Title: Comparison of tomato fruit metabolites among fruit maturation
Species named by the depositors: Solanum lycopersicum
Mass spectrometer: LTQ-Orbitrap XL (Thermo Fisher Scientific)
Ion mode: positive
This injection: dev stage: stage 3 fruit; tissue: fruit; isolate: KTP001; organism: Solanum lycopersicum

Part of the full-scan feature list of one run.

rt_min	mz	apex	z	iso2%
4.22	578.217	4.6e4	-	-
4.22	578.320	3.9e4	-	-
4.22	139.112	3.5e4	-	-
4.25	436.342	5.5e4	-	-
4.28	177.034	6.1e4	-	-
4.33	578.337	3.9e4	-	-
4.36	577.979	3.9e4	3	-
4.38	199.274	6.7e4	-	-
4.38	129.055	6.7e4	-	-
4.38	167.013	4.2e4	-	-
4.38	578.191	3.5e4	-	-
4.41	327.057	6.4e4	-	-
4.47	578.125	3.7e4	-	-
4.52	119.107	3.8e4	-	-
4.55	327.063	6.8e4	-	-
4.55	115.075	5.6e4	-	-
4.58	253.143	3.3e4	-	-
4.60	102.055	3.2e5	-	-
4.60	327.050	5.3e4	-	-
4.60	239.139	4.3e4	-	-
4.60	172.061	3.4e4	-	-
4.63	141.959	1.7e5	-	-
4.63	578.045	3.9e4	-	-
4.63	274.201	3.2e4	-	-
4.66	318.155	6.6e4	-	-
4.69	384.059	4.3e4	-	-
4.72	230.033	5.5e4	-	-
4.72	279.159	4.8e4	-	-
4.75	248.149	2.4e5	1	-
4.80	262.128	7.3e4	1	-
4.80	199.277	6.0e4	-	-
4.80	123.055	4.9e4	-	-
4.83	204.123	4.7e4	-	-
4.83	190.053	3.8e4	-	-
4.83	577.973	3.5e4	-	-
4.83	578.020	3.4e4	-	-
4.86	135.102	8.8e4	-	-
4.86	362.217	3.5e4	-	-
4.89	631.198	1.4e5	1	-
4.89	469.145	6.8e4	1	-
4.89	578.134	3.2e4	-	-
4.92	318.191	4.0e4	-	-
4.94	578.242	3.7e4	-	-
4.97	327.073	4.7e4	-	-
5.00	186.076	5.6e4	-	-
5.00	221.121	3.6e4	-	-
5.00	578.206	3.5e4	-	-
5.03	199.276	6.9e4	-	-
5.03	577.889	4.5e4	-	-
5.06	204.087	1.9e5	-	-
5.06	292.103	3.9e4	-	-
5.06	578.028	3.3e4	-	-
5.09	236.059	9.2e4	-	-
5.12	158.081	7.0e4	-	-
5.12	327.068	6.0e4	-	-
5.17	577.916	3.7e4	-	-
5.23	332.134	1.0e5	1	-
5.26	104.071	1.4e5	-	-
5.26	176.107	7.0e4	-	-
5.26	327.078	4.2e4	-	-
5.26	578.072	3.8e4	-	-
5.26	578.316	3.6e4	-	-
5.31	577.959	5.9e4	-	-
5.31	288.181	4.1e4	-	-
5.31	199.133	3.3e4	-	-
5.34	578.096	6.2e4	-	-
5.37	578.250	4.2e4	-	-
5.40	215.128	4.9e4	-	-
5.40	578.143	4.4e4	-	-
5.43	327.092	5.2e4	-	-
5.43	578.213	4.3e4	-	-
5.43	190.045	3.4e4	-	-
5.46	102.055	3.3e5	-	-
5.46	261.144	1.0e5	-	-
5.46	146.081	1.0e5	-	-
5.46	255.159	3.8e4	-	-
5.46	178.036	3.7e4	-	-
5.46	578.176	3.3e4	-	-
5.49	312.130	1.5e5	1	-
5.49	283.165	4.4e4	-	-
5.49	235.184	4.3e4	-	-
5.49	245.138	3.9e4	-	-
5.55	298.176	7.8e4	-	-
5.55	578.324	3.9e4	-	-
5.55	370.172	3.6e4	-	-
5.58	578.232	4.2e4	-	-
5.60	199.272	7.5e4	-	-
5.60	202.090	4.9e4	-	-
5.60	199.266	4.1e4	-	-
5.62	199.270	6.9e4	-	-
5.62	578.190	4.7e4	-	-
5.62	1314.022	4.1e4	-	-
5.62	578.409	3.8e4	-	-
5.64	327.098	9.5e4	-	-
5.64	1315.168	3.6e4	-	-
5.64	578.154	3.5e4	-	-
5.66	188.088	4.0e4	-	-
5.66	578.117	3.8e4	-	-
5.68	190.076	1.1e5	-	-
5.68	578.165	5.0e4	-	-
